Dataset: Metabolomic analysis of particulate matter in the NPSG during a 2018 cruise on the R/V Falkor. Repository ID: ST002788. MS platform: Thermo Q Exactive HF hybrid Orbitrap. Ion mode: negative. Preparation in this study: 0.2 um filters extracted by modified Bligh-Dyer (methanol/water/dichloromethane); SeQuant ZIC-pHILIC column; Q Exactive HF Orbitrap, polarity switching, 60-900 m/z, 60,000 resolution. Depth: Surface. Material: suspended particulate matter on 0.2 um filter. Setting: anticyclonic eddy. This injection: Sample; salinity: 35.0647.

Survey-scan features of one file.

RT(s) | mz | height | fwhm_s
3 | 60.987 | 1.4e6 | 5
5 | 116.927 | 3.1e7 | 4
5 | 61.987 | 2.0e7 | 3
5 | 83.024 | 1.1e7 | 7
5 | 145.051 | 4.4e6 | 5
5 | 122.035 | 3.9e6 | 5
5 | 131.035 | 3.6e6 | 4
5 | 136.051 | 3.3e6 | 4
5 | 157.051 | 2.1e6 | 4
5 | 85.998 | 2.0e6 | 4
5 | 108.019 | 1.8e6 | 3
5 | 171.067 | 1.8e6 | 4
5 | 86.024 | 1.7e6 | 5
5 | 98.024 | 1.5e6 | 5
5 | 137.035 | 1.3e6 | 4
5 | 96.959 | 9.5e5 | 4
5 | 72.992 | 8.4e5 | 5
5 | 140.046 | 8.3e5 | 5
5 | 96.008 | 8.1e5 | 5
5 | 173.083 | 7.3e5 | 4
5 | 138.030 | 7.2e5 | 5
5 | 74.024 | 7.0e5 | 4
5 | 75.008 | 6.8e5 | 5
8 | 122.967 | 3.7e6 | 3
8 | 162.959 | 2.8e6 | 5
8 | 188.939 | 2.5e6 | 5
8 | 228.932 | 2.4e6 | 3
8 | 166.957 | 9.6e5 | 5
8 | 294.904 | 9.1e5 | 3
9 | 100.984 | 1.4e6 | 6
10 | 194.905 | 2.5e6 | 10
12 | 61.987 | 2.6e6 | 7
12 | 60.008 | 2.0e6 | 75
12 | 60.983 | 8.6e5 | 11
14 | 106.040 | 1.2e7 | 6
14 | 107.035 | 3.8e6 | 6
14 | 132.056 | 2.4e6 | 6
14 | 145.051 | 1.5e6 | 5
14 | 91.029 | 1.4e6 | 7
14 | 131.035 | 1.2e6 | 5
14 | 120.056 | 1.1e6 | 8
14 | 121.051 | 1.1e6 | 6
14 | 130.040 | 1.0e6 | 6
14 | 118.040 | 9.7e5 | 6
14 | 171.067 | 9.4e5 | 6
14 | 163.062 | 8.7e5 | 5
14 | 105.045 | 8.7e5 | 7
14 | 134.035 | 8.1e5 | 6
14 | 157.051 | 7.8e5 | 6
14 | 133.051 | 7.2e5 | 8
15 | 92.024 | 6.8e5 | 11
21 | 83.024 | 2.9e6 | 5
21 | 82.040 | 8.1e5 | 4
21 | 82.029 | 7.6e5 | 5
21 | 65.013 | 7.4e5 | 6
24 | 60.967 | 8.6e5 | 11
24 | 60.983 | 9.7e5 | 13
31 | 60.983 | 9.4e5 | 9
34 | 106.040 | 4.6e6 | 17
44 | 116.927 | 1.5e6 | 57
47 | 60.983 | 1.2e6 | 19
48 | 106.040 | 6.8e6 | 6
48 | 83.024 | 2.7e6 | 6
48 | 109.040 | 1.8e6 | 6
48 | 68.013 | 7.6e5 | 4
60 | 109.040 | 1.0e6 | 10
60 | 60.983 | 1.1e6 | 11
62 | 60.967 | 8.5e5 | 9
72 | 60.983 | 1.0e6 | 17
73 | 91.029 | 8.5e5 | 6
79 | 106.040 | 5.2e6 | 5
79 | 107.035 | 1.3e6 | 5
85 | 60.983 | 9.2e5 | 8
88 | 132.056 | 8.9e5 | 10
89 | 106.040 | 5.3e6 | 10
91 | 61.001 | 1.2e6 | 29
94 | 60.983 | 1.1e6 | 20
96 | 60.982 | 7.3e5 | 6
97 | 212.075 | 2.9e7 | 12
98 | 61.017 | 7.4e5 | 29
99 | 76.969 | 1.0e6 | 475
100 | 61.017 | 8.9e5 | 8
100 | 60.967 | 8.1e5 | 14
101 | 157.123 | 1.1e6 | 9
105 | 143.107 | 7.6e5 | 12
105 | 60.983 | 1.0e6 | 7
111 | 83.024 | 1.6e6 | 5
112 | 91.029 | 8.6e5 | 6
113 | 106.040 | 6.8e6 | 6
113 | 107.035 | 1.7e6 | 5
116 | 156.012 | 1.5e6 | 416
118 | 107.035 | 1.2e6 | 5
118 | 132.056 | 8.5e5 | 16
122 | 277.130 | 1.6e6 | 16
122 | 115.075 | 1.3e6 | 5
122 | 289.130 | 1.1e6 | 22
122 | 60.983 | 1.0e6 | 12
124 | 205.071 | 9.5e5 | 158
124 | 61.001 | 7.8e5 | 8
127 | 91.021 | 1.5e6 | 12
127 | 60.967 | 7.0e5 | 6
130 | 106.040 | 5.8e6 | 6
130 | 107.035 | 1.6e6 | 6
130 | 109.040 | 1.3e6 | 24
130 | 60.983 | 1.0e6 | 11
130 | 91.029 | 8.7e5 | 26
130 | 145.051 | 8.1e5 | 6
137 | 60.967 | 7.9e5 | 5
138 | 106.040 | 3.9e6 | 6
138 | 91.021 | 1.7e6 | 12
150 | 60.983 | 1.1e6 | 16
151 | 107.035 | 1.3e6 | 6
151 | 132.056 | 1.1e6 | 6
153 | 61.001 | 1.2e6 | 84
155 | 61.987 | 3.3e6 | 119
158 | 60.983 | 1.0e6 | 7
161 | 129.060 | 2.3e6 | 19
163 | 106.040 | 5.7e6 | 7
163 | 107.035 | 1.5e6 | 6
163 | 132.056 | 8.7e5 | 13
164 | 83.024 | 2.0e6 | 6
164 | 109.040 | 1.3e6 | 7
164 | 91.029 | 9.7e5 | 6
164 | 124.990 | 7.5e5 | 20
171 | 61.001 | 8.1e5 | 5
175 | 61.017 | 6.8e5 | 12
176 | 106.040 | 5.0e6 | 4
176 | 107.035 | 1.3e6 | 4
176 | 132.056 | 7.2e5 | 4
181 | 337.906 | 8.5e5 | 68
186 | 106.040 | 4.0e6 | 7
186 | 107.035 | 1.1e6 | 7
186 | 91.029 | 7.3e5 | 7
190 | 116.927 | 9.4e5 | 50
192 | 60.983 | 1.1e6 | 22
199 | 114.019 | 1.3e6 | 11
200 | 115.026 | 2.2e6 | 12
200 | 61.017 | 6.7e5 | 8
211 | 60.983 | 9.5e5 | 9
216 | 60.982 | 8.8e5 | 4
217 | 106.040 | 6.6e6 | 4
217 | 83.024 | 2.2e6 | 4
217 | 107.035 | 1.7e6 | 4
217 | 109.040 | 1.4e6 | 4
217 | 91.029 | 1.1e6 | 4
217 | 132.056 | 7.7e5 | 11
217 | 145.050 | 7.1e5 | 4
218 | 61.001 | 1.2e6 | 43
221 | 60.983 | 9.8e5 | 9
230 | 136.040 | 2.7e6 | 17
232 | 109.040 | 9.0e5 | 16
237 | 106.040 | 4.7e6 | 12
237 | 83.024 | 1.6e6 | 5
237 | 107.035 | 1.5e6 | 4
237 | 132.056 | 9.1e5 | 12
238 | 60.992 | 5.7e8 | 496
244 | 60.983 | 1.1e6 | 33
247 | 106.040 | 5.9e6 | 5
247 | 107.035 | 1.6e6 | 5
247 | 109.040 | 1.2e6 | 6
247 | 91.029 | 1.0e6 | 5
249 | 179.087 | 1.4e6 | 16
251 | 71.013 | 1.2e6 | 23
265 | 61.995 | 8.8e6 | 494
270 | 83.024 | 1.8e6 | 11
280 | 61.987 | 1.1e7 | 16
281 | 60.983 | 9.7e5 | 11
283 | 106.040 | 6.9e6 | 4
283 | 107.035 | 1.7e6 | 4
283 | 109.040 | 1.6e6 | 4
283 | 91.029 | 1.3e6 | 4
283 | 132.056 | 8.9e5 | 4
283 | 145.050 | 8.2e5 | 4
283 | 92.024 | 7.1e5 | 4
290 | 60.967 | 6.8e5 | 7
292 | 126.904 | 3.6e6 | 10
293 | 61.001 | 1.1e6 | 40
300 | 60.983 | 1.2e6 | 16
301 | 94.979 | 8.5e6 | 472
302 | 61.001 | 9.8e5 | 8
302 | 107.035 | 1.2e6 | 6
307 | 248.973 | 6.0e7 | 7
307 | 61.987 | 9.8e6 | 16
307 | 283.265 | 1.4e6 | 393
307 | 255.233 | 1.3e6 | 392
307 | 259.119 | 9.3e5 | 100
307 | 166.054 | 8.2e5 | 353
307 | 105.959 | 7.4e5 | 4
307 | 135.970 | 6.8e5 | 12
309 | 60.983 | 1.1e6 | 19
310 | 89.023 | 1.9e6 | 27
314 | 199.170 | 7.8e5 | 404
318 | 126.904 | 1.1e6 | 9
321 | 106.040 | 4.9e6 | 8
321 | 107.035 | 1.3e6 | 8
322 | 132.056 | 8.2e5 | 8
322 | 60.983 | 9.5e5 | 6
325 | 61.001 | 8.8e5 | 10
333 | 106.040 | 7.4e6 | 4
333 | 83.024 | 1.6e6 | 8
333 | 109.040 | 1.6e6 | 4
333 | 107.035 | 1.6e6 | 6
333 | 91.029 | 1.2e6 | 5
333 | 132.056 | 1.1e6 | 7
340 | 277.130 | 1.1e6 | 97
341 | 60.983 | 8.4e5 | 8
348 | 61.001 | 7.3e5 | 7
350 | 128.034 | 1.2e6 | 31
352 | 60.983 | 9.8e5 | 6
356 | 60.983 | 1.0e6 | 9
359 | 107.035 | 9.4e5 | 10
369 | 61.001 | 9.6e5 | 7
370 | 126.997 | 8.7e5 | 12
370 | 60.967 | 6.8e5 | 7
372 | 60.983 | 1.0e6 | 20
373 | 124.990 | 2.0e6 | 27
374 | 74.993 | 1.8e6 | 257
381 | 106.040 | 4.1e6 | 4
381 | 83.024 | 1.5e6 | 4
381 | 107.035 | 1.2e6 | 4
381 | 109.040 | 9.2e5 | 5
381 | 132.056 | 7.4e5 | 5
381 | 91.029 | 7.1e5 | 4
383 | 60.983 | 9.1e5 | 18
391 | 106.040 | 5.5e6 | 8
391 | 132.056 | 1.1e6 | 13
395 | 60.967 | 6.8e5 | 16
400 | 60.983 | 1.0e6 | 23
400 | 153.039 | 8.8e5 | 15
401 | 150.041 | 1.9e6 | 15
403 | 61.002 | 7.1e5 | 11
407 | 106.040 | 3.9e6 | 11
407 | 107.035 | 1.3e6 | 13
407 | 132.056 | 9.1e5 | 10
408 | 61.000 | 1.1e6 | 65
413 | 60.983 | 1.0e6 | 17
416 | 61.017 | 7.3e5 | 8
425 | 60.967 | 7.2e5 | 8
427 | 106.040 | 7.2e6 | 8
427 | 107.035 | 2.2e6 | 5
427 | 132.056 | 1.3e6 | 8
427 | 105.045 | 7.1e5 | 5
427 | 130.040 | 6.7e5 | 5
428 | 91.029 | 8.2e5 | 9
429 | 83.024 | 1.5e6 | 7
429 | 109.040 | 1.1e6 | 9
431 | 60.983 | 9.6e5 | 10
446 | 303.681 | 1.5e6 | 40
446 | 60.983 | 1.2e6 | 13
446 | 301.683 | 1.1e6 | 41
446 | 305.679 | 7.8e5 | 42
447 | 60.870 | 6.8e5 | 6
448 | 61.001 | 8.1e5 | 5
451 | 266.735 | 1.6e6 | 18
454 | 80.916 | 6.3e7 | 41
454 | 142.916 | 5.6e6 | 43
456 | 78.918 | 5.3e7 | 41
456 | 264.737 | 4.0e6 | 19
456 | 262.739 | 3.7e6 | 19
457 | 260.741 | 1.2e6 | 18
458 | 60.983 | 1.1e6 | 13
459 | 62.996 | 6.5e6 | 494
461 | 140.918 | 5.4e6 | 43
463 | 61.001 | 1.1e6 | 16
463 | 90.970 | 1.0e6 | 103
464 | 61.115 | 7.9e5 | 11
464 | 60.870 | 6.9e5 | 6
467 | 106.040 | 6.4e6 | 4
467 | 107.035 | 1.6e6 | 4
467 | 76.990 | 7.1e5 | 100
468 | 61.996 | 8.2e5 | 485
470 | 74.993 | 4.3e6 | 106
470 | 132.983 | 7.6e5 | 86
471 | 60.983 | 1.1e6 | 13
474 | 106.040 | 1.3e7 | 6
474 | 107.035 | 3.3e6 | 4
474 | 83.024 | 2.1e6 | 7
474 | 132.056 | 2.0e6 | 6
474 | 109.040 | 2.0e6 | 7
474 | 91.029 | 1.7e6 | 6
474 | 145.051 | 1.5e6 | 4
474 | 180.826 | 1.5e6 | 53
474 | 120.056 | 1.2e6 | 5
474 | 157.051 | 1.1e6 | 5
474 | 131.035 | 1.1e6 | 5
474 | 105.045 | 1.1e6 | 4
474 | 92.024 | 1.0e6 | 5
474 | 148.051 | 9.7e5 | 5
474 | 171.067 | 8.8e5 | 4
474 | 130.040 | 8.6e5 | 7
474 | 118.040 | 7.8e5 | 5
474 | 121.051 | 7.8e5 | 7
474 | 134.035 | 7.7e5 | 8
474 | 136.051 | 7.6e5 | 5
474 | 163.062 | 7.0e5 | 4
475 | 182.824 | 3.0e6 | 52
477 | 60.983 | 9.2e5 | 15
478 | 184.822 | 1.4e6 | 52
493 | 218.789 | 1.9e6 | 19
493 | 98.966 | 1.1e6 | 15
493 | 132.056 | 8.4e5 | 6
493 | 216.791 | 7.8e5 | 19
494 | 107.035 | 1.1e6 | 4
494 | 60.983 | 6.7e5 | 12
496 | 172.841 | 2.5e6 | 24
497 | 174.839 | 3.8e6 | 25
498 | 131.889 | 1.4e6 | 9
499 | 176.836 | 2.2e6 | 22
501 | 129.892 | 1.8e6 | 9
502 | 106.040 | 3.9e6 | 14
504 | 92.927 | 7.4e5 | 17
505 | 92.959 | 1.3e6 | 32
506 | 131.889 | 2.2e6 | 7
509 | 133.886 | 8.3e5 | 17
515 | 61.987 | 1.4e6 | 18
516 | 160.841 | 2.0e7 | 4
516 | 132.867 | 2.1e6 | 4
516 | 134.864 | 1.3e6 | 4
521 | 61.987 | 1.8e6 | 7
532 | 94.924 | 1.2e6 | 34
538 | 197.807 | 4.2e7 | 9
538 | 160.841 | 4.2e7 | 9
538 | 132.867 | 2.2e6 | 4
538 | 134.864 | 1.7e6 | 4
538 | 92.927 | 1.7e6 | 72
538 | 136.862 | 6.8e5 | 4
545 | 94.924 | 1.0e6 | 33
552 | 160.841 | 1.6e7 | 4
552 | 162.838 | 1.4e7 | 9
552 | 132.867 | 1.0e6 | 4
552 | 134.864 | 6.7e5 | 4
557 | 193.979 | 7.0e5 | 22
559 | 140.975 | 1.2e6 | 21
559 | 87.971 | 1.1e6 | 18
559 | 195.976 | 9.1e5 | 20
560 | 142.972 | 1.1e6 | 21
563 | 70.945 | 3.9e6 | 24
563 | 72.942 | 3.1e6 | 24
563 | 74.939 | 6.8e5 | 22
566 | 61.987 | 1.3e7 | 31
569 | 133.886 | 2.0e6 | 50
569 | 146.866 | 1.8e6 | 36
570 | 144.869 | 1.7e6 | 38
571 | 130.888 | 5.6e7 | 54
571 | 128.891 | 5.1e7 | 54
571 | 134.883 | 4.3e6 | 30
571 | 94.924 | 9.8e5 | 8
571 | 111.926 | 7.4e5 | 8
574 | 110.925 | 5.9e6 | 15
574 | 112.922 | 5.0e6 | 15
574 | 155.910 | 1.1e6 | 19
574 | 126.903 | 8.8e5 | 14
577 | 96.969 | 8.8e6 | 26
577 | 224.812 | 2.8e6 | 5
577 | 222.815 | 1.5e6 | 5
577 | 228.806 | 1.0e6 | 5
578 | 206.846 | 8.6e5 | 8
579 | 92.959 | 2.6e6 | 10
581 | 132.867 | 1.0e6 | 9
584 | 133.984 | 7.4e5 | 198
585 | 132.983 | 2.3e6 | 188
589 | 124.006 | 3.0e6 | 15
590 | 205.071 | 1.5e6 | 64
593 | 107.035 | 1.3e6 | 6
594 | 60.983 | 9.4e5 | 7
598 | 61.001 | 9.8e5 | 26
600 | 60.983 | 8.5e5 | 6
600 | 145.061 | 8.4e5 | 15
601 | 267.072 | 4.7e6 | 17
602 | 61.987 | 3.1e6 | 17
605 | 353.150 | 2.1e6 | 14
605 | 341.109 | 1.4e6 | 13
605 | 60.983 | 9.7e5 | 15
606 | 106.040 | 3.8e6 | 4
606 | 92.959 | 1.9e6 | 4
606 | 80.916 | 8.6e5 | 28
606 | 78.918 | 8.0e5 | 18
606 | 132.867 | 7.9e5 | 4
607 | 83.024 | 1.2e6 | 4
607 | 109.040 | 9.3e5 | 5
609 | 61.001 | 1.0e6 | 19
613 | 107.035 | 8.5e5 | 9
623 | 107.035 | 9.3e5 | 3
632 | 94.979 | 5.0e6 | 157
634 | 96.969 | 1.3e6 | 50
634 | 60.983 | 9.5e5 | 5
634 | 134.981 | 6.9e5 | 199
636 | 61.001 | 1.1e6 | 103
646 | 106.040 | 4.5e6 | 5
646 | 107.035 | 1.3e6 | 5
646 | 109.040 | 1.1e6 | 5
646 | 83.024 | 1.1e6 | 5
646 | 132.056 | 9.3e5 | 5
647 | 60.983 | 1.0e6 | 14
649 | 74.993 | 8.1e6 | 202
649 | 76.990 | 1.3e6 | 150
653 | 146.045 | 1.3e6 | 15
654 | 106.040 | 4.0e6 | 12
654 | 75.993 | 1.1e6 | 202
659 | 353.150 | 2.0e6 | 12
